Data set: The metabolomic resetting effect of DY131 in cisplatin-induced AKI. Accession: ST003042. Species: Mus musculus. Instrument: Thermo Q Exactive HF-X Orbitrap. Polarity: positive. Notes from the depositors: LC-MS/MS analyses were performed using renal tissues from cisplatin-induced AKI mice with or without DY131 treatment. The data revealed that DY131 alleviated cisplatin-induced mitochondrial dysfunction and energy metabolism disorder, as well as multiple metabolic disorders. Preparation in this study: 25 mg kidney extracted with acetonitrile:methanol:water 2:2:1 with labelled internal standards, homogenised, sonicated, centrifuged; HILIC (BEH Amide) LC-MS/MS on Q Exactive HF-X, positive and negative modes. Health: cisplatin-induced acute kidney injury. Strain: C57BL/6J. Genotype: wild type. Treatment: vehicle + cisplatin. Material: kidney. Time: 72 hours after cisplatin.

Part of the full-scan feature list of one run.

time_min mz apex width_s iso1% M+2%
5.70 162.9 5.4e4 10 - -
5.70 199.2 3.0e4 9 - -
5.71 164.1 3.6e5 7 - -
5.71 147.0 3.2e5 5 - -
5.71 247.1 1.1e5 5 - -
5.71 189.1 7.7e4 5 - -
5.71 144.1 7.2e4 8 - -
5.71 270.2 5.2e4 9 - -
5.73 127.1 3.3e5 8 - -
5.73 191.1 1.7e5 4 - -
5.73 167.1 1.1e5 11 - -
5.73 159.1 7.4e4 8 - -
5.73 139.1 4.8e4 26 - -
5.73 236.1 3.3e4 6 - -
5.73 172.1 2.2e4 7 - -
5.73 196.0 2.0e4 14 - -
5.74 119.1 1.6e5 10 - -
5.74 105.1 1.4e5 9 - -
5.74 155.1 7.8e4 10 - -
5.74 89.1 6.4e4 27 - -
5.74 129.1 5.1e4 11 - -
5.74 70.1 2.0e4 7 - -
5.76 241.2 2.0e5 8 - -
5.76 157.1 1.6e5 5 - -
5.76 158.1 1.6e5 7 - -
5.76 146.1 1.6e5 4 - -
5.76 199.0 7.1e4 28 - -
5.76 306.0 6.5e4 3 - -
5.76 237.2 4.4e4 7 - -
5.76 106.1 2.7e4 9 - -
5.76 79.0 2.3e4 7 - -
5.77 188.1 7.9e4 7 - -
5.77 94.1 4.4e4 27 - -
5.79 229.2 3.6e5 9 - -
5.79 169.1 1.6e5 8 - -
5.79 149.1 3.5e4 10 - -
5.79 197.0 3.2e4 9 - -
5.81 165.1 2.9e5 30 19 -
5.81 143.1 6.0e4 6 - -
5.82 268.1 1.2e5 5 - -
5.82 74.1 2.5e4 14 - -
5.82 536.2 2.2e4 17 - -
5.84 177.2 1.9e5 5 - -
5.85 98.1 3.6e5 5 - -
5.85 269.1 5.5e4 7 - -
5.85 150.6 4.9e4 4 - -
5.85 283.2 3.3e4 8 - -
5.85 240.1 3.0e4 5 - -
5.87 159.2 1.8e5 5 - -
5.87 213.1 1.0e5 5 - -
5.87 201.1 7.0e4 6 - -
5.87 257.1 4.9e4 8 - -
5.87 236.1 4.3e4 10 - -
5.87 212.2 1.9e4 8 - -
5.87 290.1 1.7e4 7 - -
5.90 201.1 3.9e5 4 - -
5.90 228.1 1.3e5 5 - -
5.90 100.1 1.2e5 26 - -
5.90 292.0 2.5e4 21 - -
5.90 352.1 2.1e4 6 - -
5.90 279.0 1.8e4 11 - -
5.92 148.0 2.3e5 5 - -
5.92 117.1 1.1e5 6 - -
5.92 256.1 1.0e5 13 - -
5.92 267.1 8.6e4 6 - -
5.92 200.1 7.7e4 4 - -
5.92 132.9 6.1e4 4 - -
5.92 74.1 2.3e4 13 - -
5.92 78.9 2.0e4 10 - -
5.93 187.1 3.9e5 4 - -
5.93 186.1 2.7e5 5 - -
5.93 97.1 1.4e5 5 - -
5.95 207.1 1.2e5 4 - -
5.95 105.1 6.6e4 4 - -
5.95 216.1 6.1e4 5 - -
5.96 168.1 8.9e4 14 - -
5.96 301.2 6.7e4 4 - -
5.98 230.2 1.9e5 6 - -
5.98 241.2 1.9e5 10 - -
5.98 101.1 1.5e5 15 - -
5.98 145.1 1.1e5 14 - -
5.98 176.1 7.2e4 5 - -
5.98 225.2 2.9e4 6 - -
5.98 70.1 1.3e4 8 - -
5.99 112.1 2.3e5 15 - -
5.99 273.1 5.1e4 5 - -
5.99 197.2 1.9e4 12 - -
6.01 129.1 1.9e5 4 - -
6.01 178.1 1.7e5 5 9 -
6.01 124.1 1.1e5 14 - -
6.01 256.2 7.2e4 9 - -
6.01 113.1 6.7e4 15 - -
6.01 200.1 5.9e4 7 - -
6.01 281.1 2.9e4 12 - -
6.01 252.2 2.1e4 11 - -
6.01 308.1 1.3e4 9 - -
6.03 83.1 1.9e5 16 - -
6.03 182.1 1.7e5 6 - -
6.03 143.1 1.2e5 10 - -
6.03 189.1 8.3e4 5 - -
